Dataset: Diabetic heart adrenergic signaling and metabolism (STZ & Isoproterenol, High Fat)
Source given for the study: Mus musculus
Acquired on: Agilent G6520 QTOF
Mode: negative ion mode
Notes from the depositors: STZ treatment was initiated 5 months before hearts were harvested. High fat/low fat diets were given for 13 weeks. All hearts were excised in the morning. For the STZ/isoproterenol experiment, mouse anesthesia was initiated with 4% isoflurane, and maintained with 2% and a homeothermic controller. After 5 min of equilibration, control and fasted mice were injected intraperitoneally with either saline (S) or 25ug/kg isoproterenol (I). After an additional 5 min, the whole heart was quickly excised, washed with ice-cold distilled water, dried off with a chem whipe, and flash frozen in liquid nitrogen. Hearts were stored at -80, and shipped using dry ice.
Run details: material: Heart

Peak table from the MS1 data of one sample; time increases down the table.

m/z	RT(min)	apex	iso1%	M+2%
450.312	18.46	9.7e2	-	-
290.905	18.46	9.2e2	-	-
442.869	18.46	6.2e2	-	-
230.915	18.46	6.0e2	-	-
219.087	18.48	7.9e2	-	-
339.036	18.48	6.3e2	-	-
248.973	18.48	5.9e2	-	-
205.072	18.49	1.4e3	-	-
176.902	18.49	1.1e3	-	-
283.264	18.49	7.9e2	-	-
490.291	18.49	7.6e2	-	-
504.304	18.49	7.5e2	-	-
409.278	18.49	6.6e2	-	-
958.245	18.49	6.0e2	-	-
352.860	18.51	8.7e2	-	-
491.278	18.51	6.9e2	-	-
447.278	18.53	1.4e3	-	-
311.905	18.53	1.2e3	-	-
364.239	18.53	8.2e2	-	-
235.924	18.53	7.8e2	-	-
327.024	18.53	7.7e2	-	-
473.275	18.54	9.5e2	-	-
189.078	18.54	9.1e2	-	-
365.890	18.54	7.3e2	-	-
501.263	18.54	7.1e2	-	-
260.920	18.54	6.7e2	-	-
505.271	18.54	6.4e2	-	-
532.312	18.54	6.1e2	-	-
198.904	18.54	6.0e2	-	-
540.054	18.56	9.5e2	-	-
195.908	18.56	8.8e2	-	-
116.958	18.58	1.2e3	-	-
176.897	18.58	1.0e3	-	-
473.281	18.58	1.0e3	-	-
462.278	18.58	9.7e2	-	-
335.901	18.58	6.5e2	-	-
247.046	18.59	1.4e3	-	-
491.262	18.59	9.4e2	-	-
203.092	18.59	9.4e2	-	-
217.102	18.59	9.3e2	-	-
233.104	18.59	8.2e2	-	-
1040.034	18.59	7.5e2	-	-
283.262	18.59	6.9e2	-	-
444.243	18.59	6.5e2	-	-
111.008	18.61	8.1e2	-	-
490.285	18.61	7.0e2	-	-
504.298	18.61	6.1e2	-	-
309.100	18.62	1.5e3	-	-
603.961	18.62	1.1e3	-	-
289.912	18.62	9.3e2	-	-
432.268	18.62	7.6e2	-	-
161.046	18.64	9.4e2	-	-
191.056	18.64	9.0e2	-	-
189.075	18.64	7.4e2	-	-
325.168	18.64	7.0e2	-	-
197.810	18.66	8.0e2	-	-
477.265	18.66	7.2e2	-	-
290.907	18.66	6.5e2	-	-
828.990	18.67	1.2e3	-	-
145.052	18.67	1.0e3	-	-
399.101	18.67	9.3e2	-	-
396.863	18.67	8.9e2	-	-
501.270	18.67	8.3e2	-	-
416.270	18.67	7.4e2	-	-
594.064	18.67	6.7e2	-	-
503.279	18.69	1.3e3	-	-
255.233	18.69	1.1e3	-	-
152.988	18.69	8.7e2	-	-
257.821	18.69	7.1e2	-	-
257.929	18.71	9.7e2	-	-
176.049	18.71	9.2e2	-	-
299.825	18.71	6.7e2	-	-
515.290	18.71	6.0e2	-	-
259.926	18.72	8.4e2	-	-
255.822	18.72	6.7e2	-	-
530.325	18.72	6.3e2	-	-
120.040	18.72	5.9e2	-	-
449.292	18.74	1.5e3	-	-
180.995	18.74	7.5e2	-	-
110.995	18.74	6.7e2	-	-
726.150	18.74	6.2e2	-	-
221.846	18.74	6.1e2	-	-
505.289	18.76	6.5e2	-	-
283.269	18.77	8.6e2	-	-
247.051	18.79	1.0e3	-	-
435.292	18.79	9.2e2	-	-
99.013	18.79	8.3e2	-	-
201.119	18.79	6.2e2	-	-
159.016	18.81	1.6e3	-	-
255.240	18.81	1.2e3	-	-
318.987	18.81	9.4e2	-	-
463.277	18.82	1.5e3	31	-
585.079	18.82	1.3e3	-	-
473.291	18.82	9.4e2	-	-
72.999	18.82	7.1e2	-	-
490.292	18.82	6.6e2	-	-
317.985	18.84	7.0e2	-	-
219.855	18.84	6.9e2	-	-
393.954	18.84	6.5e2	-	-
174.976	18.86	1.6e3	-	-
386.977	18.86	1.6e3	30	-
278.047	18.86	1.4e3	-	-
74.030	18.86	1.1e3	-	-
477.277	18.86	8.2e2	-	-
187.105	18.86	7.9e2	-	-
241.011	18.87	1.4e3	-	-
603.968	18.87	9.4e2	-	-
488.295	18.87	9.1e2	-	-
136.897	18.87	7.9e2	-	-
418.942	18.87	7.5e2	-	-
611.095	18.87	7.2e2	-	-
459.314	18.87	7.0e2	-	-
394.947	18.89	7.7e2	-	-
234.930	18.89	7.5e2	-	-
1040.031	18.89	7.0e2	-	-
275.225	18.91	1.3e3	-	-
734.117	18.91	1.2e3	-	-
174.061	18.91	6.3e2	-	-
718.125	18.92	1.3e3	43	-
260.925	18.92	7.3e2	-	-
470.922	18.92	6.1e2	-	-
336.906	18.94	1.4e3	-	-
257.932	18.94	1.1e3	-	-
197.963	18.94	8.0e2	-	-
711.940	18.94	6.9e2	-	-
475.305	18.94	6.4e2	-	-
199.959	18.94	6.4e2	-	-
120.043	18.94	6.4e2	-	-
418.236	18.94	6.0e2	-	-
155.952	18.97	9.8e2	-	-
214.921	18.97	7.7e2	-	-
247.050	18.97	7.4e2	-	-
187.099	18.97	7.2e2	-	-
530.322	18.97	6.2e2	-	-
489.281	18.99	1.4e3	-	-
736.091	18.99	1.1e3	-	-
292.896	18.99	1.1e3	-	-
473.281	18.99	8.7e2	-	-
196.910	18.99	8.7e2	-	-
288.912	18.99	8.2e2	-	-
120.039	18.99	8.0e2	-	-
363.035	19.01	1.1e3	-	-
391.953	19.01	1.1e3	-	-
470.929	19.01	1.0e3	-	-
459.307	19.01	6.8e2	-	-
177.045	19.01	6.5e2	-	-
432.274	19.01	6.0e2	-	-
603.961	19.02	1.0e3	-	-
156.944	19.02	1.0e3	-	-
698.354	19.02	8.8e2	60	-
540.925	19.02	8.7e2	-	-
522.916	19.02	8.7e2	-	-
272.966	19.02	8.7e2	-	-
259.920	19.02	7.8e2	-	-
364.238	19.02	7.7e2	-	-
348.561	19.02	7.4e2	-	-
267.036	19.04	1.5e3	-	-
448.991	19.04	1.1e3	-	-
223.047	19.06	1.4e3	-	-
332.984	19.06	1.4e3	-	-
483.976	19.06	9.0e2	-	-
684.116	19.06	7.9e2	-	-
524.936	19.06	6.5e2	-	-
1036.149	19.07	1.4e3	52	-
271.966	19.07	1.3e3	-	-
252.955	19.07	1.2e3	-	-
595.021	19.07	1.0e3	-	-
538.976	19.07	6.4e2	-	-
469.946	19.07	6.1e2	-	-
368.991	19.09	1.4e3	-	-
156.945	19.09	1.3e3	-	-
178.886	19.09	9.7e2	-	-
464.914	19.11	1.3e3	-	-
1000.125	19.11	1.2e3	-	-
256.971	19.11	1.2e3	-	-
442.987	19.11	1.1e3	-	-
116.957	19.11	7.8e2	-	-
495.062	19.11	6.3e2	-	-
334.949	19.12	1.6e3	-	-
152.995	19.12	1.1e3	-	-
274.984	19.12	1.1e3	-	-
136.893	19.12	1.0e3	-	-
283.265	19.12	9.6e2	-	-
351.006	19.12	9.3e2	-	-
394.951	19.12	9.0e2	-	-
403.999	19.12	8.1e2	-	-
994.108	19.14	6.7e2	-	-
512.987	19.16	1.0e3	-	-
844.086	19.16	6.8e2	-	-
439.023	19.16	6.8e2	-	-
498.991	19.16	6.3e2	-	-
309.995	19.17	1.2e3	-	-
241.010	19.17	1.1e3	-	-
116.953	19.17	1.0e3	-	-
809.138	19.17	8.7e2	63	-
527.037	19.19	1.0e3	-	-
362.989	19.19	9.3e2	-	-
791.140	19.19	9.0e2	-	-
862.127	19.19	8.8e2	40	-
1082.147	19.19	7.4e2	-	-
421.968	19.19	7.4e2	-	-
223.002	19.21	1.6e3	-	-
542.999	19.21	1.6e3	-	-
888.122	19.21	1.1e3	42	-
346.056	19.21	1.0e3	-	-
281.005	19.21	9.5e2	-	-
385.967	19.21	6.4e2	-	-
420.996	19.21	6.4e2	-	-
474.946	19.22	1.6e3	-	-
864.091	19.22	1.3e3	-	-
555.082	19.22	1.1e3	-	-
1088.146	19.22	1.1e3	-	-
256.092	19.22	7.9e2	-	-
264.033	19.22	6.6e2	-	-
573.017	19.24	1.2e3	-	-
557.038	19.26	1.1e3	-	-
529.058	19.26	9.3e2	-	-
220.984	19.26	8.8e2	-	-
1118.149	19.26	7.8e2	-	-
552.925	19.26	6.7e2	-	-
1112.139	19.26	6.6e2	-	-
325.022	19.26	6.4e2	-	-
281.001	19.27	9.1e2	-	-
451.978	19.27	6.5e2	-	-
423.276	19.27	6.4e2	-	-
492.958	19.29	1.6e3	-	-
522.964	19.29	1.4e3	-	-
178.982	19.29	1.4e3	-	-
214.912	19.29	9.8e2	-	-
299.953	19.29	7.4e2	-	-
504.955	19.29	6.5e2	-	-
318.981	19.30	1.5e3	-	-
473.287	19.30	6.7e2	-	-
73.031	19.32	1.4e3	-	-
256.961	19.32	9.1e2	-	-
331.557	19.32	6.6e2	-	-
408.984	19.34	1.3e3	-	-
255.231	19.34	8.3e2	-	-
904.095	19.34	7.9e2	-	-
347.211	19.34	6.1e2	-	-
581.369	19.35	8.8e2	-	-
782.136	19.35	7.1e2	-	-
195.907	19.39	1.2e3	-	-
350.870	19.40	1.1e3	-	-
260.920	19.40	8.9e2	-	-
450.310	19.40	8.3e2	-	-
426.885	19.42	1.1e3	38	-
1017.962	19.42	1.0e3	-	-
273.884	19.42	1.0e3	-	-
416.271	19.42	7.3e2	-	-
504.302	19.42	6.5e2	-	-
635.357	19.42	6.0e2	-	-
116.931	19.44	1.1e3	-	-
255.234	19.45	1.2e3	-	-
266.941	19.45	5.9e2	-	-
274.887	19.47	1.4e3	-	-
216.911	19.47	8.8e2	-	-
155.949	19.49	9.6e2	-	-
335.901	19.49	8.5e2	-	-
200.952	19.49	7.6e2	-	-
463.271	19.52	1.3e3	35	-
337.899	19.52	8.2e2	-	-
435.281	19.54	9.3e2	-	-
711.941	19.54	8.0e2	-	-
581.364	19.55	1.0e3	-	-
260.917	19.55	7.8e2	-	-
477.268	19.55	7.1e2	-	-
476.334	19.57	8.0e2	-	-
444.906	19.59	1.2e3	-	-
338.896	19.59	7.7e2	-	-
1040.031	19.59	7.5e2	-	-
192.961	19.60	1.3e3	-	-
199.954	19.60	9.5e2	-	-
269.942	19.60	9.1e2	-	-
1010.005	19.60	8.0e2	-	-
340.936	19.60	6.5e2	-	-
503.277	19.62	1.1e3	-	-
423.276	19.62	9.1e2	-	-
473.277	19.62	8.5e2	-	-
88.990	19.62	8.5e2	-	-
275.107	19.62	7.1e2	-	-
268.903	19.64	1.1e3	-	-
209.936	19.64	9.5e2	-	-
330.921	19.64	8.0e2	-	-
297.826	19.64	6.9e2	-	-
337.904	19.65	8.1e2	-	-
235.924	19.65	7.6e2	-	-
260.921	19.65	7.1e2	-	-
297.822	19.65	6.5e2	-	-
138.940	19.67	8.2e2	-	-
325.023	19.69	9.8e2	-	-
249.038	19.69	6.4e2	-	-
161.010	19.70	1.1e3	-	-
462.273	19.70	1.0e3	-	-
311.904	19.70	9.3e2	-	-
450.317	19.72	6.7e2	-	-
440.877	19.72	6.7e2	-	-
490.294	19.72	6.5e2	-	-
141.017	19.72	5.9e2	-	-
390.255	19.74	1.1e3	-	-
515.284	19.74	6.0e2	-	-
432.265	19.75	6.2e2	-	-
828.992	19.77	9.6e2	-	-
434.298	19.79	1.5e3	-	-
372.058	19.80	7.6e2	-	-
192.913	19.80	6.0e2	-	-
347.220	19.82	1.2e3	-	-
383.057	19.82	1.1e3	-	-
597.998	19.82	8.7e2	-	-
309.105	19.82	6.7e2	-	-
364.240	19.82	6.3e2	-	-
78.960	19.82	6.0e2	-	-
444.022	19.84	1.4e3	-	-
445.983	19.84	1.3e3	-	-
419.988	19.84	1.3e3	-	-
390.018	19.84	1.2e3	25	-
731.075	19.84	1.0e3	-	-
138.981	19.84	9.6e2	-	-
192.991	19.84	8.7e2	-	-
737.082	19.84	8.4e2	-	-
753.078	19.84	7.4e2	-	-
473.283	19.84	6.9e2	-	-
595.005	19.84	6.6e2	-	-
505.273	19.84	6.5e2	-	-
461.974	19.84	6.0e2	-	-
657.966	19.85	1.4e3	40	-
150.981	19.85	1.0e3	-	-
483.997	19.85	1.0e3	-	-
435.280	19.85	8.2e2	-	-
432.021	19.85	8.2e2	-	-
730.118	19.85	7.7e2	-	-
693.971	19.85	7.6e2	-	-
509.997	19.87	1.3e3	29	-
517.029	19.87	1.0e3	-	-
439.052	19.87	8.3e2	-	-
107.037	19.87	6.4e2	-	-
581.986	19.90	1.4e3	-	-
528.006	19.90	8.9e2	-	-
450.309	19.93	8.3e2	-	-
273.886	19.95	6.5e2	-	-
176.898	19.97	1.4e3	-	-
289.038	19.98	1.1e3	-	-
259.922	20.00	1.3e3	-	-
247.043	20.00	9.6e2	-	-
325.020	20.00	8.8e2	-	-
289.921	20.02	6.5e2	-	-
257.926	20.05	1.3e3	-	-
275.108	20.05	7.2e2	-	-
475.299	20.07	7.2e2	-	-
476.334	20.08	7.8e2	-	-
380.904	20.08	6.6e2	-	-
489.280	20.10	1.6e3	-	-
488.285	20.10	8.9e2	-	-
335.902	20.10	8.7e2	-	-
290.910	20.10	7.3e2	-	-
409.282	20.10	6.0e2	-	-
116.957	20.12	1.1e3	-	-
260.922	20.12	9.7e2	-	-
459.306	20.12	6.6e2	-	-
559.069	20.12	6.3e2	-	-
293.892	20.13	1.1e3	-	-
435.286	20.15	8.1e2	-	-
247.046	20.15	7.3e2	-	-
442.868	20.15	7.0e2	-	-
440.873	20.15	6.6e2	-	-
230.917	20.15	6.3e2	-	-
338.892	20.18	1.0e3	-	-
289.034	20.18	7.9e2	-	-
283.261	20.18	6.9e2	-	-
200.949	20.18	6.0e2	-	-
294.887	20.20	1.4e3	-	-
338.896	20.20	1.2e3	-	-
138.939	20.20	7.5e2	-	-
252.924	20.22	1.2e3	-	-
78.961	20.22	1.2e3	-	-
260.916	20.22	1.0e3	-	-
216.922	20.22	9.8e2	-	-
118.952	20.22	9.1e2	-	-
398.861	20.22	7.2e2	-	-
967.002	20.22	6.2e2	-	-
450.312	20.23	7.2e2	-	-
236.914	20.23	6.6e2	-	-
116.929	20.25	1.0e3	-	-
350.861	20.25	9.3e2	-	-
235.922	20.25	8.2e2	-	-
364.242	20.25	6.7e2	-	-
531.282	20.25	6.1e2	-	-
255.233	20.28	1.1e3	-	-
174.062	20.28	8.3e2	-	-
325.026	20.28	7.0e2	-	-
260.919	20.32	1.0e3	-	-
116.960	20.35	1.2e3	-	-
515.282	20.35	6.3e2	-	-
503.279	20.37	1.0e3	-	-
289.040	20.37	8.4e2	-	-
156.945	20.38	1.5e3	-	-
176.894	20.38	1.2e3	-	-
473.282	20.40	8.9e2	-	-
259.021	20.40	8.6e2	-	-
370.873	20.42	1.1e3	-	-
